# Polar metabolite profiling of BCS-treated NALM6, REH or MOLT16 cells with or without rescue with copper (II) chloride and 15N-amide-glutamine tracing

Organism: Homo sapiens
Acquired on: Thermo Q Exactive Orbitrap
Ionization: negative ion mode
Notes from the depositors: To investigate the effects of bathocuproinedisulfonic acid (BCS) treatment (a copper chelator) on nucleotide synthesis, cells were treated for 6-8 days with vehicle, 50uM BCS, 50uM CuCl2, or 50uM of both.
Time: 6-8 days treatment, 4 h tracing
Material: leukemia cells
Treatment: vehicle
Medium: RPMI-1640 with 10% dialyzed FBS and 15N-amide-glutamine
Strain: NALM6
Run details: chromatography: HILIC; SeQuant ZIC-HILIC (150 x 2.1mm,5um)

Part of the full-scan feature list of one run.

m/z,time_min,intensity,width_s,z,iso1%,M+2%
289.021,14.06,5.1e6,15,1,12,2
394.966,14.14,3.2e7,3,1,17,9
257.982,14.14,4.9e6,3,1,14,18
306.986,14.14,3.5e6,3,1,13,9
94.981,14.48,5.5e6,26,-,-,-
173.106,14.63,5.0e6,23,1,6,-
394.966,14.83,7.2e6,3,1,15,8
94.981,14.83,5.4e6,14,-,-,-
94.981,15.19,5.3e6,19,-,-,-
394.966,15.31,4.3e6,3,1,16,8
94.981,15.55,5.3e6,15,-,-,-
94.981,15.83,5.3e6,12,-,-,-
410.961,15.85,9.3e6,20,1,17,8
94.981,16.06,5.1e6,11,-,-,-
94.981,16.27,5.1e6,9,-,-,-
94.981,16.40,5.0e6,11,-,-,-
394.966,16.45,3.9e6,3,1,15,9
394.966,16.78,7.3e6,5,1,16,8
94.981,16.87,5.1e6,11,-,-,-
94.981,17.20,4.8e6,14,-,-,-
94.981,17.56,4.8e6,9,-,-,-
94.981,17.69,4.8e6,11,-,-,-
94.981,17.88,4.5e6,5,-,-,-
94.981,17.90,4.5e6,5,-,-,-
394.966,17.92,5.5e6,3,1,16,8
94.981,18.24,4.6e6,14,-,-,-
94.981,18.50,4.5e6,6,-,-,-
94.981,18.63,4.5e6,8,-,-,-
100.986,18.70,3.1e6,6,-,-,-
94.981,18.78,5.2e6,19,-,-,-
140.980,19.02,3.3e6,10,-,-,-
188.941,19.04,5.7e7,35,-,-,-
100.986,19.04,1.8e7,29,-,-,-
229.936,19.04,3.4e6,30,-,-,-
206.951,19.04,3.2e6,36,-,-,-
294.904,19.06,8.4e7,28,-,-,-
335.900,19.06,3.1e6,26,-,-,-
347.886,19.07,3.3e7,23,-,-,-
367.883,19.07,3.0e7,23,1,5,-
166.959,19.07,2.0e7,38,1,3,2
